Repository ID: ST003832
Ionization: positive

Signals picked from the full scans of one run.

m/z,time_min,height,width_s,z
389.032,12.34,1.1e5,14,-
307.077,12.34,6.9e4,14,-
766.777,12.34,3.7e4,15,-
297.056,12.37,1.2e5,17,1
256.030,12.37,5.7e4,17,-
264.071,12.37,4.2e4,20,-
341.003,12.37,4.1e4,31,-
215.016,12.39,2.6e5,14,1
236.998,12.39,1.2e5,17,-
331.007,12.39,4.4e4,15,-
369.249,12.47,1.5e5,22,1
484.989,12.50,4.0e5,19,-
609.075,12.50,5.9e4,14,-
606.085,12.50,4.6e4,15,-
508.959,12.50,4.1e4,35,-
505.975,12.52,7.5e4,20,-
505.960,12.52,7.3e4,22,-
356.075,12.52,4.9e4,12,-
546.987,12.52,4.3e4,20,-
116.071,12.55,2.6e5,22,-
115.087,12.55,6.3e4,20,-
506.972,12.55,5.5e4,20,-
133.097,12.57,4.6e5,20,1
188.055,12.57,1.6e5,28,-
830.673,12.63,4.0e4,8,-
344.049,12.65,6.5e4,14,-
271.006,12.68,1.1e5,12,-
286.980,12.68,6.8e4,14,-
266.050,12.68,5.7e4,15,-
307.089,12.68,3.8e4,11,-
306.093,12.70,3.9e5,14,1
328.075,12.70,3.0e5,14,1
292.988,12.70,2.4e5,17,1
100.112,12.70,8.8e4,464,-
263.087,12.70,8.2e4,14,-
384.053,12.70,7.7e4,23,-
362.071,12.70,5.3e4,25,-
314.970,12.70,4.5e4,15,-
392.082,12.73,3.7e4,15,-
221.003,12.78,6.2e4,29,-
